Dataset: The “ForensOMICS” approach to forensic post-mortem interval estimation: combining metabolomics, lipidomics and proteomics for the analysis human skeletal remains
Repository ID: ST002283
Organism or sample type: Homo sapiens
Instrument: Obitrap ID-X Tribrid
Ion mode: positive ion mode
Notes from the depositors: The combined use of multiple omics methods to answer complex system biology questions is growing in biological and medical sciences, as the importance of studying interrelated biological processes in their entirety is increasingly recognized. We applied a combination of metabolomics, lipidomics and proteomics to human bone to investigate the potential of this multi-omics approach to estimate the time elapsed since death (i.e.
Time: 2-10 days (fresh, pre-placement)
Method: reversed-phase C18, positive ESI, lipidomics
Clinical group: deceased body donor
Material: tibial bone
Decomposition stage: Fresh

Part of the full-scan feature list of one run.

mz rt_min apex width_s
898.7873 14.13 1.3e6 2
782.6527 14.13 1.3e6 2
822.7560 14.13 1.2e6 2
892.7971 14.13 1.2e6 2
948.7876 14.13 1.2e6 3
924.7875 14.13 1.1e6 2
808.6686 14.13 9.8e5 2
862.7508 14.13 9.0e5 7
914.7825 14.13 8.8e5 3
960.8245 14.13 8.8e5 2
906.8470 14.13 8.8e5 3
946.7720 14.13 8.7e5 8
864.7658 14.13 8.1e5 6
920.7551 14.13 7.9e5 3
853.7298 14.13 7.5e5 2
911.7332 14.13 7.4e5 7
818.7249 14.13 7.2e5 3
929.8373 14.13 5.8e5 3
865.8433 14.16 9.1e5 6
838.8244 14.16 5.4e5 4
902.8180 14.22 3.0e6 3
848.7713 14.22 2.6e6 2
906.7762 14.22 2.0e6 2
900.8028 14.22 1.9e6 3
932.7926 14.22 1.9e6 2
934.8066 14.22 1.6e6 2
872.7718 14.22 1.5e6 3
846.7560 14.22 1.2e6 3
904.7614 14.22 1.1e6 2
890.7813 14.22 8.6e5 2
930.7778 14.22 8.4e5 2
987.9168 14.22 8.0e5 11
815.7016 14.22 8.0e5 4
880.7567 14.22 7.7e5 2
766.6570 14.22 7.5e5 3
820.7408 14.22 7.5e5 2
930.8493 14.22 6.9e5 4
960.8241 14.22 6.8e5 3
918.8120 14.22 6.8e5 2
916.7972 14.22 6.3e5 3
898.7863 14.22 6.2e5 3
950.8027 14.22 6.0e5 3
924.7892 14.22 6.0e5 3
922.7711 14.22 6.0e5 2
808.6676 14.22 5.9e5 2
948.7873 14.22 5.9e5 2
580.4308 14.22 5.8e5 3
822.7551 14.22 5.8e5 3
892.7951 14.22 5.5e5 3
928.8334 14.22 5.5e5 2
960.8979 14.27 2.7e6 6
988.9260 14.27 9.4e5 9
963.9144 14.30 5.7e5 5
934.8819 14.31 2.6e6 6
908.8661 14.31 6.5e5 5
906.7780 14.32 3.5e6 2
932.7944 14.32 3.1e6 2
877.8076 14.32 3.0e6 2
848.7727 14.32 3.0e6 2
900.8045 14.32 3.0e6 2
903.8232 14.32 2.5e6 2
934.8080 14.32 2.3e6 2
904.7630 14.32 2.1e6 3
872.7734 14.32 2.1e6 2
846.7577 14.32 1.9e6 2
815.7024 14.32 1.7e6 4
890.7829 14.32 1.5e6 2
813.6874 14.32 1.3e6 5
930.7790 14.32 1.2e6 3
820.7421 14.32 1.2e6 3
880.7596 14.32 1.1e6 3
916.7994 14.32 1.1e6 2
878.7463 14.32 1.1e6 3
922.7734 14.32 1.1e6 4
881.7629 14.32 1.1e6 3
898.7885 14.32 1.0e6 2
747.5698 14.32 9.9e5 3
986.9137 14.32 9.9e5 5
787.6716 14.32 9.6e5 5
888.7679 14.32 9.4e5 2
918.8138 14.32 9.4e5 3
822.7568 14.32 9.3e5 2
766.6582 14.32 9.1e5 2
924.7891 14.32 8.7e5 5
782.6538 14.32 8.2e5 3
948.7889 14.32 8.1e5 3
892.7979 14.32 8.0e5 3
792.6741 14.32 7.9e5 2
911.7342 14.32 7.4e5 3
964.7177 14.32 7.4e5 2
808.6692 14.32 7.1e5 5
950.8036 14.32 7.1e5 5
1081.8051 14.32 6.9e5 5
937.7512 14.32 6.8e5 3
1008.7437 14.32 6.5e5 3
716.5545 14.32 6.4e5 7
949.7253 14.32 6.3e5 4
1140.8227 14.32 6.0e5 6
960.8265 14.32 6.0e5 2
946.7739 14.32 5.9e5 4
